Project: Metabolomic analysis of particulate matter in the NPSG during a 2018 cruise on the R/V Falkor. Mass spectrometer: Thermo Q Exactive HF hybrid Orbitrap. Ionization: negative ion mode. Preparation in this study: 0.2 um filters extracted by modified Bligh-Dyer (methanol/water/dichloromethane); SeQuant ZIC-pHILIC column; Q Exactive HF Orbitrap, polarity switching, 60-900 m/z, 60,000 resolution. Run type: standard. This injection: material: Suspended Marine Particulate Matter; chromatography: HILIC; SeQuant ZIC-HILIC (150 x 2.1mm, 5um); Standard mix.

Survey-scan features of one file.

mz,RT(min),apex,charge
108.039,14.03,8.9e4,-
61.027,14.04,2.5e5,-
149.962,14.04,1.3e5,-
124.051,14.06,3.0e5,-
60.967,14.07,6.2e5,-
113.034,14.07,1.4e5,-
146.035,14.09,1.6e5,-
225.089,14.09,1.2e5,-
191.093,14.09,9.7e4,-
114.019,14.10,1.3e5,-
109.941,14.10,8.4e4,-
84.008,14.12,1.5e5,-
193.973,14.12,9.2e4,-
143.071,14.12,8.8e4,-
259.119,14.15,1.3e5,-
60.016,14.15,1.1e5,-
61.017,14.16,7.0e5,-
74.024,14.16,1.1e5,-
61.036,14.18,2.3e5,-
60.974,14.18,1.6e5,-
228.089,14.18,1.1e5,-
164.082,14.18,9.0e4,-
60.947,14.19,2.3e5,-
256.947,14.22,1.6e5,-
237.124,14.22,1.0e5,-
119.060,14.22,9.4e4,-
78.958,14.27,1.3e5,-
61.017,14.28,5.5e5,-
60.974,14.28,1.6e5,-
61.010,14.28,9.9e4,-
213.149,14.30,9.4e4,-
61.027,14.33,2.8e5,-
84.008,14.33,1.2e5,-
60.869,14.34,6.7e5,-
140.046,14.36,1.2e5,-
150.959,14.36,1.0e5,-
147.029,14.36,9.2e4,-
149.962,14.37,1.1e5,-
256.947,14.39,1.5e5,-
94.004,14.39,9.2e4,-
133.059,14.39,8.8e4,-
111.008,14.40,5.3e5,-
157.015,14.40,1.3e5,-
117.018,14.40,1.1e5,-
203.093,14.42,1.3e5,-
122.035,14.43,7.4e5,-
157.051,14.43,6.8e5,-
136.051,14.43,6.7e5,-
163.062,14.43,6.4e5,-
171.067,14.43,6.1e5,-
90.009,14.43,5.8e5,-
133.051,14.43,5.4e5,-
150.066,14.43,4.5e5,-
186.078,14.43,4.4e5,-
175.062,14.43,4.3e5,-
93.008,14.43,4.1e5,-
162.066,14.43,4.1e5,-
189.077,14.43,4.0e5,-
187.062,14.43,3.8e5,-
146.035,14.43,3.0e5,-
149.046,14.43,2.9e5,-
146.071,14.43,2.9e5,-
173.046,14.43,2.8e5,-
202.073,14.43,2.7e5,-
144.056,14.43,2.5e5,-
161.046,14.43,2.4e5,-
88.987,14.43,2.4e5,-
119.060,14.43,1.7e5,-
150.030,14.43,1.4e5,-
135.055,14.43,1.2e5,-
208.949,14.43,7.8e4,-
60.980,14.45,1.6e5,-
114.019,14.45,1.3e5,-
128.967,14.47,2.2e5,-
227.272,14.47,1.7e5,-
60.974,14.47,1.6e5,-
61.009,14.47,1.5e5,-
156.942,14.47,9.4e4,-
186.958,14.48,8.7e4,-
143.070,14.48,8.5e4,-
60.870,14.50,5.0e5,-
259.119,14.50,1.1e5,-
115.039,14.51,1.3e5,-
130.022,14.51,1.1e5,-
60.974,14.54,1.8e5,-
61.017,14.56,7.3e5,-
100.039,14.56,1.2e5,-
60.763,14.56,9.4e4,-
173.083,14.57,1.4e5,-
131.035,14.59,5.2e5,-
93.008,14.59,2.8e5,-
84.008,14.59,1.2e5,-
311.897,14.59,1.0e5,-
133.040,14.60,1.7e5,-
140.046,14.62,1.0e5,-
108.056,14.62,8.2e4,-
114.935,14.65,2.4e5,-
146.024,14.65,1.1e5,-
137.940,14.68,6.1e5,-
60.979,14.68,1.6e5,-
242.873,14.69,1.7e5,-
60.016,14.69,9.9e4,-
89.024,14.69,7.8e4,-
61.009,14.72,1.2e5,-
254.698,14.74,1.2e5,-
161.893,14.75,1.2e5,-
310.898,14.75,1.0e5,-
191.019,14.77,3.8e5,-
60.957,14.78,2.4e5,-
120.019,14.78,1.1e5,-
215.093,14.78,8.2e4,-
137.940,14.80,5.8e5,-
227.270,14.80,1.5e5,-
60.975,14.80,1.2e5,-
140.965,14.83,5.4e5,-
172.976,14.83,3.1e5,-
162.893,14.83,1.9e5,-
156.942,14.83,1.4e5,-
129.091,14.83,1.3e5,-
60.869,14.85,6.3e5,-
139.937,14.85,1.2e5,-
193.073,14.85,1.2e5,-
80.964,14.86,4.8e5,-
107.024,14.86,4.2e5,-
110.035,14.86,3.8e5,-
61.027,14.86,2.5e5,-
69.008,14.86,2.1e5,-
96.008,14.86,1.8e5,-
239.871,14.86,1.8e5,-
104.024,14.86,1.1e5,-
96.056,14.86,1.1e5,-
122.035,14.88,7.0e5,-
131.035,14.88,6.8e5,-
108.019,14.88,2.9e5,-
202.073,14.88,2.6e5,-
234.872,14.88,2.5e5,-
185.082,14.88,1.5e5,-
191.057,14.88,1.5e5,-
108.056,14.88,1.5e5,-
183.067,14.88,1.5e5,-
165.077,14.88,1.4e5,-
135.055,14.88,1.3e5,-
135.982,14.88,1.3e5,-
156.056,14.88,1.2e5,-
94.029,14.88,1.2e5,-
214.080,14.89,1.6e5,-
158.007,14.89,9.1e4,-
156.894,14.91,1.5e5,-
166.054,14.91,1.4e5,-
164.895,14.91,9.9e4,-
240.871,14.94,3.8e5,-
237.871,14.94,2.5e5,-
254.698,14.94,1.0e5,-
94.963,14.94,9.5e4,-
238.870,14.95,3.0e5,-
133.051,14.97,4.2e5,-
138.066,14.97,2.9e5,-
111.019,14.97,2.6e5,-
161.046,14.97,2.3e5,-
67.029,14.97,2.0e5,-
160.892,14.97,1.9e5,-
166.061,14.97,1.4e5,-
127.039,14.97,1.0e5,-
158.892,14.97,9.1e4,-
121.051,14.98,6.2e5,-
118.040,14.98,6.1e5,-
60.869,14.98,5.1e5,-
159.067,14.98,4.5e5,-
90.009,14.98,3.8e5,-
93.008,14.98,3.8e5,-
119.024,14.98,2.3e5,-
190.073,14.98,1.8e5,-
236.870,14.98,1.6e5,-
159.893,14.98,1.6e5,-
210.078,14.98,1.5e5,-
191.057,14.98,1.3e5,-
133.059,14.98,1.2e5,-
174.067,14.98,1.2e5,-
311.398,14.98,1.2e5,-
200.094,14.98,1.2e5,-
230.105,14.98,1.0e5,-
80.011,14.98,1.0e5,-
173.083,15.01,2.0e5,-
120.019,15.01,1.2e5,-
107.037,15.01,1.2e5,-
196.062,15.01,9.6e4,-
66.009,15.03,6.9e5,-
65.997,15.03,5.8e5,-
81.045,15.03,5.8e5,-
157.051,15.03,4.9e5,-
82.040,15.03,4.8e5,-
95.024,15.03,4.7e5,-
124.051,15.03,4.5e5,-
175.062,15.03,4.3e5,-
123.055,15.03,4.2e5,-
86.024,15.03,4.1e5,-
125.035,15.03,4.1e5,-
121.040,15.03,3.6e5,-
97.040,15.03,2.6e5,-
146.035,15.03,2.5e5,-
99.019,15.03,2.3e5,-
216.089,15.03,2.3e5,-
134.071,15.03,2.1e5,-
152.046,15.03,2.0e5,-
114.019,15.03,1.9e5,-
150.030,15.03,1.9e5,-
75.008,15.03,1.9e5,-
184.062,15.03,1.7e5,-
164.046,15.03,1.6e5,-
178.062,15.03,1.4e5,-
139.051,15.03,1.4e5,-
135.055,15.03,1.2e5,-
123.019,15.03,1.1e5,-
101.023,15.03,1.1e5,-
151.050,15.03,1.0e5,-
127.050,15.03,9.8e4,-
136.948,15.04,1.0e5,-
198.078,15.06,2.2e5,-
89.013,15.06,1.6e5,-
201.078,15.06,1.6e5,-
60.978,15.06,1.4e5,-
219.088,15.06,1.1e5,-
191.093,15.06,9.7e4,-
166.054,15.06,9.6e4,-
311.897,15.07,1.0e5,-
227.270,15.09,1.7e5,-
99.044,15.09,8.2e4,-
127.039,15.10,9.8e4,-
149.008,15.10,9.0e4,-
233.191,15.10,8.5e4,-
60.870,15.13,4.9e5,-
165.019,15.13,1.3e5,-
76.969,15.15,1.4e5,-
105.959,15.16,1.5e5,-
66.009,15.20,6.0e5,-
171.067,15.20,4.8e5,-
90.009,15.20,4.1e5,-
93.008,15.20,3.6e5,-
110.035,15.20,3.6e5,-
110.043,15.20,1.1e5,-
130.040,15.21,5.7e5,-
60.869,15.21,5.5e5,-
210.078,15.21,1.2e5,-
259.119,15.21,1.1e5,-
60.967,15.23,4.4e5,-
114.935,15.23,2.7e5,-
150.959,15.24,1.5e5,-
149.994,15.26,1.7e5,-
61.036,15.27,1.7e5,-
143.070,15.27,1.4e5,-
68.013,15.29,5.8e5,-
61.002,15.29,3.7e5,-
108.019,15.29,3.2e5,-
111.019,15.29,1.6e5,-
99.044,15.29,8.6e4,-
65.013,15.30,5.1e5,-
131.082,15.30,1.8e5,-
311.897,15.30,1.1e5,-
136.948,15.30,9.7e4,-
110.043,15.30,9.4e4,-
84.008,15.30,9.3e4,-
161.092,15.32,2.0e5,-
101.023,15.32,9.0e4,-
560.876,15.32,8.4e4,-
60.957,15.33,2.8e5,-
111.936,15.35,1.3e5,-
146.024,15.36,1.4e5,-
173.008,15.36,1.2e5,-
60.967,15.38,3.8e5,-
61.027,15.39,3.1e5,-
61.009,15.39,1.6e5,-
224.878,15.39,1.0e5,-
129.018,15.41,2.6e5,-
171.138,15.41,1.2e5,-
219.088,15.41,1.1e5,-
142.040,15.41,1.1e5,-
277.130,15.42,1.6e5,-
141.001,15.42,7.9e4,-
228.089,15.45,1.9e5,-
174.067,15.45,1.8e5,-
311.398,15.45,1.5e5,-
117.003,15.45,1.0e5,-
227.274,15.48,1.9e5,-
230.105,15.50,1.2e5,-
191.057,15.50,1.1e5,-
116.933,15.51,1.6e5,-
149.962,15.51,1.2e5,-
60.983,15.53,6.5e5,-
61.017,15.53,5.2e5,-
60.974,15.53,1.7e5,-
113.035,15.53,1.1e5,-
144.056,15.55,3.7e5,-
89.013,15.55,2.8e5,-
61.036,15.55,2.4e5,-
176.082,15.55,9.7e4,-
130.040,15.56,7.0e5,-
119.060,15.56,1.4e5,-
118.040,15.58,6.9e5,-
157.051,15.58,6.8e5,-
175.062,15.58,5.8e5,-
107.024,15.58,5.2e5,-
159.067,15.58,5.2e5,-
189.078,15.58,5.0e5,-
110.035,15.58,4.8e5,-
162.067,15.58,4.8e5,-
187.062,15.58,3.7e5,-
121.040,15.58,3.6e5,-
160.051,15.58,3.5e5,-
198.078,15.58,3.5e5,-
116.024,15.58,3.4e5,-
108.019,15.58,3.4e5,-
216.089,15.58,2.9e5,-
201.078,15.58,2.8e5,-
177.078,15.58,2.7e5,-
96.008,15.58,2.2e5,-
156.056,15.58,2.2e5,-
134.071,15.58,2.1e5,-
96.056,15.58,2.1e5,-
139.050,15.58,2.1e5,-
135.055,15.58,2.0e5,-
210.078,15.58,2.0e5,-
152.046,15.58,2.0e5,-
99.019,15.58,1.8e5,-
94.029,15.58,1.8e5,-
185.082,15.58,1.7e5,-
110.043,15.58,1.6e5,-
186.933,15.58,1.5e5,-
193.073,15.58,1.4e5,-
204.089,15.58,1.2e5,-
105.959,15.58,1.1e5,-
169.051,15.58,9.4e4,-
60.869,15.59,5.3e5,-
136.948,15.59,1.0e5,-
94.004,15.61,1.4e5,-
171.138,15.61,1.0e5,-
61.009,15.62,1.8e5,-
139.937,15.65,1.6e5,-
61.115,15.68,6.6e5,-
259.119,15.68,8.2e4,-
82.040,15.70,4.1e5,-
69.008,15.70,2.0e5,-
61.003,15.71,3.4e5,-
214.080,15.71,1.6e5,-
158.008,15.71,1.0e5,-
60.967,15.73,3.9e5,-
85.028,15.73,1.4e5,-
111.936,15.73,1.4e5,-
127.039,15.73,1.2e5,-
213.089,15.73,1.0e5,-
61.027,15.74,2.7e5,-
67.029,15.74,1.5e5,-
150.959,15.74,1.1e5,-
143.070,15.76,9.4e4,-
117.003,15.76,8.3e4,-
156.943,15.77,1.0e5,-
157.015,15.79,1.5e5,-
105.935,15.79,1.2e5,-
227.270,15.80,1.8e5,-
76.003,15.80,1.6e5,-
100.039,15.80,1.2e5,-
60.870,15.82,5.7e5,-
138.019,15.82,8.3e4,-
171.102,15.82,7.8e4,-
311.897,15.83,1.0e5,-
135.970,15.85,1.5e5,-
165.077,15.85,1.2e5,-
60.947,15.86,1.6e5,-
161.046,15.88,2.6e5,-
178.061,15.88,1.5e5,-
135.030,15.88,1.4e5,-
171.138,15.88,1.1e5,-
120.019,15.88,1.1e5,-
94.963,15.88,8.6e4,-
135.982,15.90,1.2e5,-
61.017,15.91,7.4e5,-
162.066,15.93,5.6e5,-
90.009,15.93,5.4e5,-
61.002,15.93,4.1e5,-
133.040,15.93,3.9e5,-
202.073,15.93,3.8e5,-
188.057,15.93,2.2e5,-
150.030,15.93,2.2e5,-
185.082,15.93,2.1e5,-
174.067,15.93,1.9e5,-
147.030,15.93,1.9e5,-
179.057,15.93,1.8e5,-
133.059,15.93,1.8e5,-
191.057,15.93,1.7e5,-
184.062,15.93,1.7e5,-
108.056,15.93,1.6e5,-
215.093,15.93,1.5e5,-
142.040,15.93,1.5e5,-
110.043,15.93,1.4e5,-
117.019,15.93,1.2e5,-
89.023,15.93,9.3e4,-
60.977,15.94,1.7e5,-
149.994,15.94,1.0e5,-
116.927,15.96,3.8e5,-
193.973,15.96,8.3e4,-
60.973,15.97,1.5e5,-
